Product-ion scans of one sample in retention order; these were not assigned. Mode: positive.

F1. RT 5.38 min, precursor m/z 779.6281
m/z (Th)   rel. int.
115.0756   28
131.0699   37
133.0871   44
149.1356   27
164.1176   25
175.0992   30
177.1102   44
180.1127   25
219.1167   44
221.1378   35
233.1898   100
245.1332   25
265.1552   64
275.2382   43
277.2112   53
303.2339   25
321.2460   43
322.2439   41
363.2594   26
397.2465   35
441.2739   34
485.2980   23
585.3995   34
601.2625   31
667.3934   44
674.3632   25
748.8670   25
775.4427   33

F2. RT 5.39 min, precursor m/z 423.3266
m/z (Th)   rel. int.
121.0626   39
133.0862   59
163.1198   26
165.0884   55
166.0871   51
175.0957   34
177.1117   52
188.0990   43
191.1068   39
210.1138   32
233.1865   58
243.1522   30
276.1512   26
282.1752   46
290.1694   26
293.1394   26
304.1913   39
345.6870   27
348.2147   26
367.2035   80
367.7080   41
381.2441   29
390.7268   100
391.2452   26
395.3035   30
398.2169   26
407.2004   40
412.7404   26

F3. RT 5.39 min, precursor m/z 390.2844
m/z (Th)   rel. int.
121.0641   26
123.1152   27
149.0214   44
149.0894   28
150.0629   26
165.0932   67
166.0524   25
237.1554   32
243.1248   26
245.1239   25
256.1454   28
265.1656   25
277.2169   26
293.2075   27
306.9946   33
310.2104   40
310.8836   28
316.2817   26
334.1026   26
355.1290   26
359.2619   26
366.2197   29
387.2238   100
387.7248   90
388.2231   93
388.6577   27
388.7305   30
390.2809   66

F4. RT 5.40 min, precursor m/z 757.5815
m/z (Th)   rel. int.
753.5105   100

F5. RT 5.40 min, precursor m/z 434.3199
m/z (Th)   rel. int.
106.0500   20
109.0497   13
116.0380   17
145.0622   13
165.0943   13
167.0697   16
172.0652   13
199.1249   13
205.0878   15
235.7662   13
298.2707   20
310.2594   13
326.2682   81
327.2734   54
328.2704   37
367.2107   13
395.2880   27
401.1802   15
409.7503   15
411.2581   18
413.3012   51
414.3077   39
431.2521   63
431.3114   24
431.7493   100
432.2136   19
432.2468   18
432.3620   48

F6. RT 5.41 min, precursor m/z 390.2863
m/z (Th)   rel. int.
93.0697    12
121.0685   10
133.0889   13
142.0557   11
160.0618   11
161.0577   10
174.0756   14
177.1173   32
189.0383   10
205.1134   11
221.1414   23
230.1089   10
233.0659   10
237.0695   11
261.7970   11
279.1916   11
291.1124   14
307.1758   12
335.9344   11
347.0979   10
351.0833   10
362.2247   11
365.2112   10
379.2147   11
387.2193   46
387.7235   100
388.2227   23
388.7233   10

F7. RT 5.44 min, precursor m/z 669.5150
m/z (Th)   rel. int.
107.0619   75
108.0545   66
199.0911   73
229.1105   81
241.1987   64
243.1172   66
244.1260   70
250.0643   74
292.9518   77
316.1859   75
367.4313   71
372.9672   64
379.1332   68
382.1885   79
391.0933   75
484.4231   77
489.2304   88
495.2874   64
533.4958   71
542.4584   86
550.1321   84
602.2545   79
607.2430   68
630.3468   85
666.4081   70
666.4725   100
667.1994   82
667.4564   85

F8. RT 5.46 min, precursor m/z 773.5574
m/z (Th)   rel. int.
156.1066   21
181.1263   24
190.1178   24
226.9473   21
269.1858   24
294.8760   26
313.2740   26
315.8926   23
316.1154   25
393.2530   22
465.2411   21
514.2872   30
527.6663   24
529.2399   21
533.3539   28
604.2709   22
664.2331   27
680.2211   23
686.3835   37
715.4531   28
723.7505   26
729.2747   22
729.4094   100
730.4152   32
731.1006   25
731.9800   23
739.3251   25
746.3862   21

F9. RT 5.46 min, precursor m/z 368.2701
m/z (Th)   rel. int.
96.9231    9
121.0641   10
157.1051   10
165.0925   9
177.1105   12
189.0411   9
193.0648   9
211.1329   9
214.1243   11
218.0966   9
228.0427   10
230.1147   9
233.0671   21
234.0724   10
236.0964   9
243.1183   11
251.1165   12
278.1089   11
287.1438   9
291.1857   12
301.1758   9
348.1665   11
357.7963   9
365.2103   50
365.7082   100
365.9456   12
366.2108   51
366.7072   26

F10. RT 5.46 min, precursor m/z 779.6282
m/z (Th)   rel. int.
151.1324   5
175.0944   4
209.1168   4
226.9521   5
233.1881   5
273.1274   4
277.0944   5
299.1866   8
345.4134   5
365.2494   4
373.1674   4
403.2315   4
441.2635   5
446.7350   4
451.7834   5
511.3715   4
571.7200   4
713.4465   100
714.4453   26
715.4402   9
729.3929   5
735.4240   6
736.4713   4
754.2457   4
754.3658   5
775.4419   9

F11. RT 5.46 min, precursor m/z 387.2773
m/z (Th)   rel. int.
133.0632   100
152.0585   36
155.0716   21
156.0569   22
165.0953   21
174.0835   21
177.1069   21
180.0860   23
186.0871   33
196.0859   54
233.0687   37
233.1886   20
233.2190   29
243.1254   23
243.1497   23
259.0933   22
262.1265   20
265.0686   21
277.0943   23
277.1508   20
278.1073   22
279.1086   21
284.1374   20
321.1804   21
342.2256   22
351.1741   37
365.2023   23
379.2420   21

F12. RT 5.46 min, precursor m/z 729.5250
m/z (Th)   rel. int.
104.1097   74
114.0979   79
159.1217   82
174.0546   80
200.1146   92
226.9543   69
227.0283   70
233.1904   87
270.9843   70
290.1186   75
396.7212   79
428.1542   79
452.7481   72
535.3041   74
543.8594   100
582.4990   80
583.8156   80
607.9940   79
617.3764   72
632.1375   72
644.7922   75
662.5670   70
685.3857   74
686.3863   90
687.4075   74
722.4503   77
724.7090   95
726.8478   82

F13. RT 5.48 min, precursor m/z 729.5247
m/z (Th)   rel. int.
124.1153   37
171.0462   35
175.1115   31
188.0711   38
228.9510   32
233.1916   62
277.1010   32
315.8819   34
319.2575   32
387.9792   41
411.1411   35
445.2226   31
511.2678   38
535.3453   38
539.2888   32
542.3243   32
567.2941   44
570.3076   37
579.2952   32
607.0858   32
611.2361   38
661.2050   33
671.5189   32
685.3748   100
711.6392   44
712.2762   32
726.3595   34
727.4056   32

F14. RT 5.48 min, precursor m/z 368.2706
m/z (Th)   rel. int.
120.0482   9
152.0609   8
159.0664   9
183.0783   19
184.1055   9
201.0726   8
215.0920   9
243.1279   9
248.7352   8
250.1114   10
251.1133   10
260.0934   10
262.0965   8
271.1513   11
276.1644   8
277.0966   10
281.0766   9
291.1889   11
317.0323   8
326.1202   8
351.1840   8
354.2595   8
355.8192   10
359.2165   9
365.2049   84
365.7108   100
366.2120   65
366.2729   9

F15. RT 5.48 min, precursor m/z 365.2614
m/z (Th)   rel. int.
105.0681   44
138.0457   29
145.0716   28
147.0290   31
152.0609   32
174.0703   30
183.0971   30
189.0443   100
190.0876   30
196.0816   30
205.0849   30
209.1167   31
233.0678   49
249.1230   54
251.0750   46
254.1304   32
262.1229   32
277.0950   57
303.1169   32
315.9526   37
320.0580   32
321.1257   35
321.1803   29
335.0962   29
343.1931   75
344.1924   30
347.1165   32
363.2465   33

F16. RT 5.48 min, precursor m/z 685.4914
m/z (Th)   rel. int.
177.1077   58
184.0822   60
221.1278   60
277.2235   58
278.0388   75
303.2373   73
331.2970   85
365.2153   78
365.2759   71
366.1929   58
367.2065   66
410.0645   58
420.2772   58
422.2375   63
441.3051   56
453.3028   58
461.1740   60
468.4410   66
499.3656   56
535.3223   56
550.1370   85
563.7689   74
582.2010   64
609.3682   70
633.1031   71
641.3651   100
647.4423   58
663.8170   60

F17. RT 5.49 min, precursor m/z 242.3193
m/z (Th)   rel. int.
119.0821   94
167.9892   100
169.1569   100
183.0381   89
191.1782   79
200.0075   74
217.1308   81
239.0897   92

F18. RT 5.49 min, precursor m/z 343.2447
m/z (Th)   rel. int.
133.0971   43
135.0506   46
137.0538   44
144.1074   50
145.0141   52
152.0565   100
160.0517   49
166.0682   49
185.0787   54
189.0401   45
190.0474   46
191.0792   46
199.1333   48
210.1019   47
220.0934   49
227.1074   55
233.1900   53
234.0736   75
234.2014   49
255.1496   53
320.7953   44
321.1835   49
321.2231   55
321.6788   57
322.1318   57
322.2010   63
339.1515   50
341.2079   63

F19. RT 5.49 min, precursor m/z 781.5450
m/z (Th)   rel. int.
165.0901   7
167.1109   6
177.1183   6
201.0247   6
233.1878   12
234.2014   6
245.0179   5
247.9199   6
268.9670   8
282.9009   5
286.1600   6
301.1763   6
302.2056   5
321.1874   7
343.6929   8
361.0177   6
381.3217   7
425.3301   6
430.9170   6
460.0765   6
460.1448   7
713.4435   100
713.8278   6
714.4436   48
715.4573   15
733.5093   6
736.4362   9
779.5159   14

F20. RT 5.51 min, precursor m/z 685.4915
m/z (Th)   rel. int.
105.0803   60
133.0833   78
158.9710   39
177.1076   41
178.1180   40
184.0783   40
189.0464   47
277.1013   40
277.2134   42
313.2771   39
328.9649   46
360.1257   47
365.2033   100
365.7212   39
366.1394   38
383.2160   42
394.2989   42
415.1934   43
443.3260   38
456.4428   44
468.2813   44
501.2612   38
597.3396   66
605.7090   42
641.3558   56
642.3651   59
660.8004   44
676.7829   43

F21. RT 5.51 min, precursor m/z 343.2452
m/z (Th)   rel. int.
89.0972    24
112.9889   22
133.0947   20
137.0258   25
140.0564   27
183.0808   69
185.0542   23
185.1300   20
205.0905   26
214.9284   21
220.0755   23
227.1030   20
233.0709   100
236.2765   21
240.1168   22
242.2845   27
252.0884   23
263.1378   20
277.0933   43
278.9022   27
292.1213   21
299.1553   37
309.1701   22
310.6939   25
314.6698   22
321.1266   21
321.1847   75
335.1152   38

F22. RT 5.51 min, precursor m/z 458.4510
m/z (Th)   rel. int.
118.8845   19
121.0968   20
144.0998   20
163.0663   24
175.0771   20
198.1880   17
206.9612   21
218.1334   24
236.1497   56
237.1551   18
243.1525   21
250.8483   19
255.9510   21
288.1018   24
294.3122   20
300.2025   17
332.6999   20
383.7343   17
384.3387   17
388.1005   25
411.3183   19
420.2321   20
437.1014   17
439.1964   23
445.9778   28
451.8251   27
456.2699   64
456.7696   100

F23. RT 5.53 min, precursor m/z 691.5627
m/z (Th)   rel. int.
133.0859   16
149.1009   14
165.0901   13
177.1102   34
184.0738   11
221.1376   13
233.1927   10
253.1479   14
255.1547   8
259.2095   11
265.1643   9
275.2353   11
277.2128   10
278.2191   8
301.0444   7
309.1906   11
321.1831   8
321.2374   9
353.2144   11
365.2705   9
391.3059   8
417.2599   8
468.3605   8
498.3744   7
625.3912   100
626.3911   27
639.9102   9
688.4498   12

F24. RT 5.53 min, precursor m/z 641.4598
m/z (Th)   rel. int.
130.0660   51
136.9770   47
153.1374   48
233.0745   47
259.0867   56
282.9745   44
287.1200   44
305.2085   56
321.2052   59
343.1942   45
343.2200   44
344.1976   51
353.2340   54
409.2268   52
439.7389   49
448.7009   46
452.9426   65
501.8452   46
509.7930   55
548.7191   62
572.3621   47
576.0477   67
579.3286   45
585.3017   45
597.2460   84
597.3250   100
622.3002   46
638.3885   63

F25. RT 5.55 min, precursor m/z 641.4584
m/z (Th)   rel. int.
184.0731   15
251.0787   17
277.1012   15
278.1088   16
299.1453   14
302.1780   17
348.1961   15
351.2176   14
358.0824   18
365.1999   21
374.8489   14
450.1269   15
480.1105   16
481.3889   18
489.1824   16
500.4023   15
504.8185   14
526.4557   19
542.1345   16
559.0120   14
563.8068   15
565.7455   15
597.3252   100
601.2516   15
629.7882   17
637.1651   18
639.2311   15
639.7494   30

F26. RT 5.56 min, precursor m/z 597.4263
m/z (Th)   rel. int.
107.0579   42
125.0214   38
154.9452   40
164.9470   50
214.1738   44
236.9440   40
277.0977   36
300.9997   38
309.1739   47
310.2875   48
314.6948   40
321.1892   37
321.6868   35
343.2091   38
346.0497   41
357.1529   38
381.1042   41
393.1188   36
412.3080   47
456.2647   44
490.6886   36
491.2045   42
503.0854   41
523.2920   43
580.3877   35
594.3967   35
595.0761   39
595.2405   100

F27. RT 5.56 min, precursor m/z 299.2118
m/z (Th)   rel. int.
107.0908   47
110.0515   49
118.9541   50
125.0348   63
137.0609   60
138.0597   47
140.0400   45
144.0573   46
145.0155   47
145.0525   53
146.0751   50
152.0609   48
154.1191   52
161.0628   42
183.0756   64
184.0812   54
187.0329   63
189.0406   61
233.0665   100
234.0706   47
238.0816   52
239.0928   47
257.2485   43
263.1607   42
266.1906   53
276.7202   45
277.0941   60
277.1672   51

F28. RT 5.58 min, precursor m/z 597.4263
m/z (Th)   rel. int.
146.9976   33
178.0672   35
204.9537   36
228.9509   38
242.0244   33
279.1947   40
282.9911   32
302.2020   37
313.2012   45
321.1266   37
325.1469   40
341.1696   41
345.0197   32
345.1468   33
405.1352   42
427.3142   34
437.2055   33
456.7702   41
472.1949   33
480.1232   36
515.3563   36
549.7260   33
550.1460   46
553.2990   100
554.3085   48
573.7813   34
590.2654   33
595.2526   57

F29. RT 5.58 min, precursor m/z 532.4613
m/z (Th)   rel. int.
103.0505   6
112.0497   8
121.0629   15
133.0860   18
147.0793   9
155.0682   9
159.1266   5
165.0902   11
177.1197   9
186.0832   7
215.0881   6
233.1892   11
277.2193   6
279.1942   16
303.2267   6
309.1876   7
318.3336   6
321.2399   6
328.1426   5
389.3105   5
403.2315   12
404.2437   7
415.1853   6
506.2094   6
515.3544   100
516.3578   22
517.3666   8
530.3629   8

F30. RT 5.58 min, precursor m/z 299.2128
m/z (Th)   rel. int.
109.0995   29
132.0638   34
138.0432   36
139.0503   31
144.9924   31
150.0627   33
152.0559   27
161.0610   61
161.0930   27
173.0531   27
174.0702   30
185.1002   32
189.0403   39
189.1312   33
191.0791   32
196.0861   32
197.0859   34
232.0564   32
233.0700   100
233.1914   42
244.9991   29
252.0844   42
259.0866   27
266.1287   33
277.0933   37
277.1372   39
297.1866   33
297.2964   26

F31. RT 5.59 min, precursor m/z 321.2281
m/z (Th)   rel. int.
95.0826    54
107.1031   82
126.0424   44
147.1182   41
168.0690   53
181.1261   51
184.8783   51
194.0667   46
195.0659   50
196.0871   56
201.0076   45
203.8613   38
211.0980   50
225.0775   41
233.0702   45
241.9904   56
243.2922   100
260.0163   40
261.1694   43
266.2618   43
269.1398   38
271.1478   40
277.1050   54
279.1848   40
298.9111   41
301.2031   38
319.1347   45
319.2216   76

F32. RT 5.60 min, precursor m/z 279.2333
m/z (Th)   rel. int.
117.0670   5
148.0586   5
152.0608   7
163.0246   4
181.0404   4
181.9465   4
188.0819   5
189.0433   11
198.1965   4
207.0596   5
215.0596   5
231.0905   5
233.0660   6
247.9700   5
251.1069   5
253.1384   4
265.0717   5
270.1625   6
276.7498   5
277.0942   7
277.1560   100
277.2433   4

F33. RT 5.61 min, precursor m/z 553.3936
m/z (Th)   rel. int.
95.0826    23
180.0966   28
184.0757   24
193.9310   24
212.1256   22
239.2383   62
257.1909   24
299.1605   33
299.6719   28
301.1652   29
302.1259   24
313.1927   23
313.2706   100
314.2676   26
322.1866   23
331.0977   23
331.2905   53
386.2643   38
411.2297   26
422.7486   34
449.1393   26
462.3454   23
465.2422   32
474.7322   36
496.2577   23
509.2719   31
510.2872   23
550.3188   24

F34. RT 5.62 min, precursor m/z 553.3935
m/z (Th)   rel. int.
95.0807    29
123.1176   30
125.0815   22
181.0217   22
216.0268   29
235.0975   25
239.2444   30
257.2452   24
299.1624   24
313.2730   100
314.2678   24
330.9530   32
331.2788   40
338.1993   25
367.2408   24
369.4060   24
372.1839   33
396.1940   25
417.2884   24
421.3426   28
430.8592   28
488.2497   31
509.2812   48
516.4187   22
526.9898   25
535.3468   24
539.2842   23
551.3698   28

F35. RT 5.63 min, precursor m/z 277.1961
m/z (Th)   rel. int.
94.0706    35
105.9879   45
116.0316   38
121.1166   53
138.0433   37
139.0504   38
144.0930   37
145.0141   40
149.0943   35
152.0535   41
161.0612   100
174.0782   46
180.9629   35
188.0247   49
189.0441   45
195.9368   39
207.0518   57
208.0620   41
213.0163   40
213.1267   39
233.0680   89
233.0974   39
234.1445   82
234.2600   40
243.1713   44
251.0881   39
252.0633   35
259.0924   44

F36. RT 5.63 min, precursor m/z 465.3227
m/z (Th)   rel. int.
97.0315    24
98.0350    28
135.0763   20
138.9753   24
164.9985   21
173.0715   32
177.9880   20
191.0047   22
194.9986   100
214.9957   21
219.0025   20
237.0068   23
238.0171   31
244.1404   23
246.9715   25
255.0797   22
263.1122   23
313.2699   45
314.2769   20
398.7289   20
401.7104   20
402.0974   29
423.8582   30
454.8843   23
455.3088   32
460.2003   22
462.3712   22
463.2632   23

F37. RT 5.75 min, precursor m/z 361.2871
m/z (Th)   rel. int.
114.0574   61
126.0219   99
126.1074   97
186.1062   68
205.1564   67
206.8842   61
211.0896   61
220.1054   68
247.1719   62
257.1530   67
262.0452   72
279.1653   61
279.1919   100
280.2000   62
281.1269   61
287.0664   74
299.2024   99
312.6757   75
316.9511   72
321.1949   61
330.0273   67
341.1591   82
341.2400   64
343.1651   75
351.3036   71
356.2250   61
358.7117   65
359.2186   90

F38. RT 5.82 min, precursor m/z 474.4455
m/z (Th)   rel. int.
70.0955    11
122.0690   8
131.0826   11
133.0881   10
144.1040   10
147.0823   10
150.0898   10
184.0706   8
194.9579   8
236.1486   100
237.1503   29
265.1596   8
265.9248   8
292.2138   8
348.7017   8
355.7221   10
388.9131   10
392.2045   8
408.4509   8
413.2019   8
434.2822   8
437.4810   9
456.3708   12
457.3667   10
458.3161   8
458.4312   8
471.3833   12
472.3305   8

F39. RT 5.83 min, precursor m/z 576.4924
m/z (Th)   rel. int.
121.0708   35
177.1265   36
183.1054   35
199.1280   55
207.1277   33
252.1394   34
266.1617   36
277.2139   100
295.9502   38
353.2586   53
393.7073   37
403.2318   38
445.6804   33
446.2309   33
450.6679   36
453.2991   42
476.3254   35
519.3128   33
536.5114   33
541.2922   48
548.2911   36
552.0015   42
557.3536   34
558.2790   37
559.3843   69
560.3803   45
574.3151   37
574.4511   34

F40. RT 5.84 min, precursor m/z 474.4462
m/z (Th)   rel. int.
115.0778   7
133.0852   7
177.1133   6
184.0679   6
236.1493   100
237.1520   15
249.1468   6
264.1043   7
282.7240   7
316.8945   6
359.2039   9
372.2189   6
374.6837   7
382.3020   6
394.1061   6
396.8959   6
408.7284   8
420.2248   6
426.2144   7
428.1813   11
451.1459   6
455.7808   7
456.3681   19
468.3820   6
471.2899   7
471.3396   12
471.4156   8
472.3338   7

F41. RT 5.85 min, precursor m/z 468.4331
m/z (Th)   rel. int.
97.0271    23
101.9628   24
165.0897   42
189.1015   28
196.1377   25
209.1198   22
260.9288   31
262.9254   22
278.1788   23
283.2026   26
285.1515   22
343.1763   25
350.2156   24
359.2057   26
362.4032   26
365.2981   37
381.2970   100
382.0997   22
382.2979   35
384.1522   30
394.3274   23
399.7035   26
404.1953   23
414.2420   22
434.7592   26
465.2534   59
466.2582   41
466.5432   24

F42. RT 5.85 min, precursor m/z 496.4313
m/z (Th)   rel. int.
119.0845   7
134.0563   7
135.1158   7
152.0586   7
155.0618   7
163.0590   8
182.0488   8
186.0873   7
190.1290   9
228.0520   6
243.1189   7
254.1720   8
261.0959   6
263.0706   7
328.1360   6
371.1602   8
373.1716   7
392.4409   7
409.2913   12
420.1840   10
437.2646   6
444.9582   7
470.0623   7
487.7668   8
493.3129   100
494.3159   55
494.5622   10
494.7615   8

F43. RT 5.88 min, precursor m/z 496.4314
m/z (Th)   rel. int.
101.9105   8
142.0582   14
145.1053   9
155.0667   7
167.1085   9
183.0972   7
195.9899   7
201.0954   8
204.9882   8
220.0463   7
226.9527   7
227.2172   7
243.1218   12
265.1302   9
295.0231   7
295.3170   7
333.9900   7
336.1572   7
381.1938   7
385.3307   8
393.2886   7
409.2937   11
410.2985   8
438.9928   7
458.2903   7
492.0297   7
493.3110   88
494.3147   100

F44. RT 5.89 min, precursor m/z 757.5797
m/z (Th)   rel. int.
97.0251    67
153.9612   66
219.1736   61
234.1895   61
244.0536   63
274.1777   73
283.2126   63
301.0897   71
307.2294   81
309.2407   100
326.2536   73
336.0515   87
359.2019   68
362.1759   65
365.1525   79
414.3067   75
455.2423   63
571.3065   62
573.1677   62
591.4854   85
595.8536   70
611.0352   65
660.3413   67
672.4275   65
696.3928   71
700.2786   73
740.8359   72
755.4172   90

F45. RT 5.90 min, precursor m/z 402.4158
m/z (Th)   rel. int.
94.9935    5
156.9606   5
162.0164   8
178.9744   5
199.0914   7
213.0717   5
217.0402   5
219.0940   5
236.0721   7
241.2918   6
242.7684   5
255.1436   6
260.9898   5
283.2617   100
284.2690   27
299.1590   6
305.1672   5
342.1743   8
342.6641   7
345.1955   8
349.7279   6
358.2635   5
370.2138   6
385.8349   6
387.7093   7
391.2356   6
394.2602   5
399.3654   6

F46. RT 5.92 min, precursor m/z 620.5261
m/z (Th)   rel. int.
97.1015    52
116.0725   56
154.0847   46
160.1149   42
173.0927   48
181.1291   49
215.1156   46
242.1859   41
248.0800   45
276.1283   51
278.2352   61
303.2758   47
360.8820   42
363.6505   61
395.1971   43
422.8229   44
426.1148   47
451.1411   41
478.1511   41
535.0835   43
569.7571   56
581.8752   50
597.9196   46
603.4167   100
617.3661   56
617.8744   67
618.3788   75
618.8764   47

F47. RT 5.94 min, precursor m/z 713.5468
m/z (Th)   rel. int.
145.0526   54
186.1469   54
235.1283   52
245.1022   73
265.1627   45
299.2006   46
308.7719   53
313.2740   47
373.9675   46
377.7131   55
381.1959   49
399.1585   74
426.1804   45
429.2132   48
469.3611   54
489.7109   54
537.7194   49
540.2670   55
564.9795   61
619.8314   49
631.4326   46
643.1212   46
693.4604   47
709.4333   49
709.4895   52
710.2415   49
710.4252   61
710.4795   100

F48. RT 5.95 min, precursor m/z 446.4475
m/z (Th)   rel. int.
138.0528   40
142.0677   47
166.1043   50
179.0649   51
187.1147   38
191.0986   39
218.1407   50
226.2226   53
226.9504   56
251.8645   39
269.1402   46
271.0041   40
278.1389   44
297.9181   52
331.1271   54
339.1591   40
365.3028   47
383.1521   76
388.1559   39
399.2499   40
399.7152   45
412.2477   100
412.7448   57
419.1780   55
419.8086   39
420.2245   44
424.2150   47
444.3244   41

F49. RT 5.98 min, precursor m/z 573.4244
m/z (Th)   rel. int.
133.0996   61
156.0744   50
177.1159   59
226.9505   86
243.1592   66
247.2095   70
265.1653   53
285.0976   49
327.2894   56
380.3153   61
385.0926   50
459.2409   53
481.3063   53
507.1295   48
510.3059   52
510.8050   51
516.8851   66
534.3564   48
534.4208   50
534.9178   50
537.0229   49
558.7162   48
570.3287   99
570.3982   67
570.8535   100
571.3571   67
571.8393   57
571.8779   51

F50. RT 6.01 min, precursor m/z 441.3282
m/z (Th)   rel. int.
69.0466    79
128.8368   78
144.1027   60
145.0482   63
162.0771   75
186.1170   58
193.0952   58
197.0694   58
205.1990   58
220.9356   61
227.1093   70
230.1329   66
233.0459   79
353.2605   82
362.9145   73
365.1346   60
371.1630   100
378.6688   66
403.0797   82
409.2090   76
422.2868   63
423.2319   73
423.4161   66
424.1699   75
425.2791   70
438.2483   64
438.3806   76
439.2846   88

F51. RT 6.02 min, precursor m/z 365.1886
m/z (Th)   rel. int.
57.9773    62
162.9800   69
187.1117   62
200.9146   63
226.9532   62
260.2314   55
263.2348   76
264.0813   66
278.9156   70
287.3201   82
290.1184   68
304.1284   69
307.0851   86
311.1853   56
315.7191   83
317.2944   56
327.1948   100
328.6944   69
345.1691   72
345.2048   89
347.2461   63
348.2851   55
348.6677   87
362.6944   65
363.2565   41

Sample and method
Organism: Cyanobacteria
Instrument: maXis
Preparation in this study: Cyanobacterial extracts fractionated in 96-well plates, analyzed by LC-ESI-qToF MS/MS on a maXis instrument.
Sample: method: LC-ESI-qToF MS/MS, maXis
Data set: Cyanobacteria
Repository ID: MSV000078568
